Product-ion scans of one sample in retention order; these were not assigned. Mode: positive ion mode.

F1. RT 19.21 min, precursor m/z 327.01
98.985 100
174.993 54
206.057 3
251.000 16

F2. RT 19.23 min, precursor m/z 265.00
223.978 37
241.988 100
256.004 30

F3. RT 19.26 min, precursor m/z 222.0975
74.061 2
103.040 3
120.066 3
134.996 2
140.071 2
158.082 13
164.931 2
176.092 47
185.093 2
186.077 12
222.098 100

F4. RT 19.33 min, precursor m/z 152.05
50.026 1
53.895 1
58.066 17
59.074 22
61.060 1
89.061 1
152.048 100

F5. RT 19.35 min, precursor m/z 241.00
60.046 21
91.037 21
138.099 18
194.926 20
201.885 20
213.994 100
223.978 94
232.004 82
232.207 21

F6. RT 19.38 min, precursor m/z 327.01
98.985 100
131.087 3
174.967 3
174.993 53
251.001 15

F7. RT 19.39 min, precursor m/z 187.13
83.087 15
88.023 98
130.939 3
142.069 3
163.019 7
181.029 4
187.127 100

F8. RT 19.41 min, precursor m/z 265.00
223.978 41
241.964 4
241.988 100
256.004 35

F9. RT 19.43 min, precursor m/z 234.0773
54.999 7
56.049 6
87.963 8
88.022 11
112.074 17
124.032 9
128.954 37
144.994 95
209.051 8
234.077 100

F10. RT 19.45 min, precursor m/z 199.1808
69.071 19
74.097 100
100.077 31
111.118 22
175.986 9
199.182 66

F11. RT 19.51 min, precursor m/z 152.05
54.077 1
55.966 1
58.066 14
59.074 22
66.915 1
91.116 1
97.072 1
152.048 100

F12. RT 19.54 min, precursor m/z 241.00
211.917 17
213.994 100
216.917 18
223.978 29
232.004 86

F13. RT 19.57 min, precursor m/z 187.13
83.087 16
88.023 97
105.049 3
181.029 8
187.127 100

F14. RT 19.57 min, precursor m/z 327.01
98.985 100
174.993 46
251.001 17

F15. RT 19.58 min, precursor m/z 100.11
55.055 37
56.966 11
59.062 100
70.050 3
71.953 4
83.087 80
100.113 24

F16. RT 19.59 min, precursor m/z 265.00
223.978 42
241.988 100
242.013 4
256.004 31

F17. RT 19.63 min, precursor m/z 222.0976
103.040 3
116.987 2
120.066 2
132.066 2
146.081 2
157.994 1
158.013 2
158.082 8
164.932 2
176.093 42
177.095 1
186.077 11
215.845 2
222.098 100

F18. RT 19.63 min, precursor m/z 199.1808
69.071 21
74.097 100
100.077 31
111.118 30
157.975 4
175.986 11
199.182 81

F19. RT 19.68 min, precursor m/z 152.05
58.066 15
59.074 17
70.906 1
93.071 1
109.894 1
119.012 1
134.061 2
152.048 100

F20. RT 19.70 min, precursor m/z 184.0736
60.082 6
86.097 23
98.985 1
105.034 1
125.001 13
142.948 1
184.074 100

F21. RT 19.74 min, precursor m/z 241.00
50.041 2
213.993 20
223.978 4
232.004 12
241.004 100

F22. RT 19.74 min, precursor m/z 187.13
83.087 13
88.022 90
128.954 3
142.069 3
163.019 8
181.029 3
187.127 100

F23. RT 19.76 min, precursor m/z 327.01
98.985 100
144.928 3
174.993 50
206.057 3
251.001 16

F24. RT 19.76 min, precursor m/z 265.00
223.978 44
241.988 100
256.004 31

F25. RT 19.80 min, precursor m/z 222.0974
74.061 3
98.976 2
103.040 7
120.066 3
123.118 2
132.066 2
149.025 2
158.013 3
158.082 9
164.931 2
176.092 54
186.077 12
198.985 2
222.098 100

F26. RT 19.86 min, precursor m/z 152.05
58.066 11
59.074 18
70.027 1
95.050 1
152.048 100

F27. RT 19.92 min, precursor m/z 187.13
83.086 13
88.022 100
130.939 4
142.069 6
163.019 8
181.029 6
187.127 94

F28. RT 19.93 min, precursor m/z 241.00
58.066 4
72.041 3
179.945 3
213.993 22
223.978 16
232.004 15
235.967 3
241.004 100

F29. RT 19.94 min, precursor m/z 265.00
223.978 38
241.988 100
256.005 29

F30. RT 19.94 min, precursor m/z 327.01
98.985 100
174.993 52
251.002 19

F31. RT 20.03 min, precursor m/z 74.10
56.051 1
74.097 100

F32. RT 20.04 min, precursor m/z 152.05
58.066 12
59.074 17
79.006 1
89.060 1
152.048 100

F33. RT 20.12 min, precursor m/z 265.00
223.978 37
241.988 100
256.004 28

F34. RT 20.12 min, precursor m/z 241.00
121.145 11
213.993 100
223.977 23
232.004 61

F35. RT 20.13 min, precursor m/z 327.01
98.985 100
128.954 3
174.993 53
206.056 3
251.002 21

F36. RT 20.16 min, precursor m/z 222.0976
74.061 3
103.040 3
120.066 3
132.067 2
146.082 2
158.082 12
164.931 2
176.092 57
177.096 4
186.077 8
222.098 100

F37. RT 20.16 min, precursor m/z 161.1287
84.082 100
98.097 6
130.087 100
161.129 37

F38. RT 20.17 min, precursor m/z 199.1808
69.071 17
74.097 100
100.077 31
111.118 23
175.986 13
199.181 83

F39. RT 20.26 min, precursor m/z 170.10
72.045 32
83.087 9
89.072 73
170.097 100

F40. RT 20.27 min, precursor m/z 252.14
54.081 3
59.050 7
63.089 4
69.034 4
98.985 100
104.108 56
141.055 4
174.993 5
176.990 5
197.117 6
223.978 8
233.118 5
241.989 28

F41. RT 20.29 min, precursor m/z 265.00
223.978 42
241.988 100
242.013 4
256.005 31

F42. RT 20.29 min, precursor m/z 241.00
86.989 11
127.887 14
213.993 100
223.977 49
232.004 51

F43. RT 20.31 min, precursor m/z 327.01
98.985 100
174.993 63
251.001 20
301.376 3

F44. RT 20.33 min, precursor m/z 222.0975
70.023 2
74.061 3
98.976 2
103.040 4
116.986 3
120.066 2
140.071 2
158.013 2
158.082 4
176.093 57
185.092 2
186.077 13
198.984 2
222.098 100

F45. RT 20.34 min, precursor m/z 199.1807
69.071 21
74.097 100
100.077 35
111.117 25
175.986 8
199.182 73

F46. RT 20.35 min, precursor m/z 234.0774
60.969 7
90.001 8
112.074 11
117.023 8
128.954 30
144.994 86
185.937 8
234.077 100

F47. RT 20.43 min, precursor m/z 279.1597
57.071 9
71.087 4
149.024 100
150.028 3
167.035 11

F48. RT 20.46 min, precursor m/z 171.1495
72.045 24
83.087 6
89.072 54
171.150 100

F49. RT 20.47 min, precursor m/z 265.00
223.978 48
241.988 100
256.004 37

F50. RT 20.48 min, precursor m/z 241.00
60.046 15
83.989 16
106.915 20
210.969 16
213.993 100
223.978 42
232.003 77

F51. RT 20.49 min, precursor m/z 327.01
98.985 100
174.993 59
251.000 15

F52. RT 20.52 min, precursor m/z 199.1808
69.071 24
74.097 100
100.077 33
111.117 31
175.986 8
199.181 76

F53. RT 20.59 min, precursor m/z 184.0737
60.082 7
86.097 22
125.000 13
184.074 100

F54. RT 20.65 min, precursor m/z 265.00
223.978 46
241.988 100
256.004 36

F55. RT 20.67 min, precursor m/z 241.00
168.904 19
213.993 100
223.978 71
232.004 95

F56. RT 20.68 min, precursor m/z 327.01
98.985 100
174.993 48
200.974 3
251.000 12

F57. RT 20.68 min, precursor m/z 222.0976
60.057 8
74.061 2
98.976 2
103.039 2
132.066 3
134.996 2
158.013 6
158.081 8
164.931 3
175.003 2
176.092 56
186.077 10
198.986 3
222.098 100

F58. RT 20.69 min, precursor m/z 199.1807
69.071 22
74.097 100
100.076 27
111.118 26
175.986 13
199.182 72

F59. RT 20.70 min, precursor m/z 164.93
56.051 12
62.983 18
74.061 4
101.009 3
102.056 47
103.059 4
119.020 25
124.025 12
137.030 3
142.035 77
143.037 4
147.832 3
160.046 11
164.931 100

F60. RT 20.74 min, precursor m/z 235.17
73.968 2
76.955 2
124.150 2
128.954 18
144.994 11
179.108 4
231.772 3
235.170 100

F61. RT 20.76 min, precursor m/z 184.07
60.082 29
86.097 100
98.985 4
125.001 62

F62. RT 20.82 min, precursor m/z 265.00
223.978 40
241.988 100
256.004 29

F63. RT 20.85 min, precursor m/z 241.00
60.046 15
213.993 100
223.200 19
223.977 34
232.004 74

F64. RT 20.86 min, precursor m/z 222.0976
60.057 2
102.056 2
103.040 4
116.987 3
120.067 4
121.892 2
134.997 3
140.002 3
158.082 11
164.931 3
176.092 54
185.093 2
186.077 9
222.098 100

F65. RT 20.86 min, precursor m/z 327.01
98.985 100
174.993 44
251.001 14

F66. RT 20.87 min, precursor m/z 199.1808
69.071 18
74.097 100
100.077 33
111.118 23
117.103 3
175.986 13
199.182 75

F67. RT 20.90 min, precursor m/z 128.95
55.055 17
62.983 100
66.926 8

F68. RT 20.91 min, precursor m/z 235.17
56.030 2
128.954 16
144.994 13
179.108 5
235.170 100

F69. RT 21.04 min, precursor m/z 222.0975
60.057 2
102.056 2
103.040 5
116.987 4
158.082 12
164.931 4
176.092 55
177.096 2
186.077 11
198.985 4
219.187 2
222.098 100

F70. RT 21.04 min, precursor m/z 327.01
98.985 100
174.993 55
251.001 14
296.682 3

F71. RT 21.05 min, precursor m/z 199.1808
69.071 22
74.097 100
100.077 31
111.118 29
175.986 9
199.182 73

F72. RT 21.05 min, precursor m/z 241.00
60.046 12
90.114 13
106.048 15
135.178 17
213.993 100
223.977 29
232.005 76

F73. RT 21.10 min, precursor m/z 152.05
58.066 13
59.074 17
75.994 1
80.071 1
152.048 100

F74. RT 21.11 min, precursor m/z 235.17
90.049 3
128.954 20
144.994 6
177.947 3
179.107 7
195.213 3
235.170 100

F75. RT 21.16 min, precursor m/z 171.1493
72.045 27
83.086 5
89.072 51
171.150 100

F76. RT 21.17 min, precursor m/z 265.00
223.977 37
241.988 100
256.004 33

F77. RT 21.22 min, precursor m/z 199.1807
69.071 22
74.097 100
100.077 29
111.118 24
175.986 10
199.182 75

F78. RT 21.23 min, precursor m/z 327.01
98.985 100
174.993 52
251.001 21
275.793 4

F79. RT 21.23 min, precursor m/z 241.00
60.046 15
84.017 14
117.889 14
213.993 100
223.978 26
232.004 83

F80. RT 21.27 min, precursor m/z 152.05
58.066 12
59.074 18
90.966 1
134.061 1
152.048 100

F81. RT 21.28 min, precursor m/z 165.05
56.051 5
62.983 24
74.061 4
102.056 36
119.019 36
124.025 4
137.031 9
142.035 100
143.037 7
160.046 10

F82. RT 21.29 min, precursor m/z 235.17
62.071 2
81.074 2
128.954 14
144.994 9
145.868 2
149.010 3
176.157 3
179.108 2
235.170 100

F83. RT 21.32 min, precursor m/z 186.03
71.038 3
83.087 6
88.022 100
105.049 4
130.939 6
134.852 4
163.019 84
181.029 77

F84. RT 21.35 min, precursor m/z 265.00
223.978 45
241.988 100
256.004 35

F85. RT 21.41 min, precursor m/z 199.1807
69.071 20
74.097 100
100.077 34
111.118 27
175.986 11
199.181 80

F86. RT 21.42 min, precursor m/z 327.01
98.985 100
174.993 50
251.000 16
253.138 3

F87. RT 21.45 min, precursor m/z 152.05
58.066 15
59.074 17
87.909 1
88.107 5
92.966 1
103.097 1
134.060 2
134.112 4
152.048 100

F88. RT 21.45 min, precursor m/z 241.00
70.037 12
79.997 13
213.993 100
223.978 57
232.003 75

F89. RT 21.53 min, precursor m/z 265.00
223.977 44
241.988 100
242.013 4
256.004 35

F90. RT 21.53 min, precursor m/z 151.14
58.066 14
59.074 16
87.100 6
88.107 100
89.061 3
134.112 59
151.139 10

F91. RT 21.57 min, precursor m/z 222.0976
103.040 6
132.066 3
144.877 2
153.074 3
158.082 11
176.092 53
177.096 3
185.093 4
186.077 13
198.986 3
222.098 100

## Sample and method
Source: Paenibacillus_sp
Acquired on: Q Exactive
Study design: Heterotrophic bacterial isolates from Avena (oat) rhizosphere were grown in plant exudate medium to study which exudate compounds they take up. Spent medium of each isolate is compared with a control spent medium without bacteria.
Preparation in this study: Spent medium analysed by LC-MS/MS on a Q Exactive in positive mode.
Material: spent medium
Strain: URHA0014
Treatment: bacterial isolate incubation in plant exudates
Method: Q Exactive, positive mode, LC-MS/MS
Dataset: Avena isolates exudates uptake
Tags: Avena, isolates, exudates, uptake
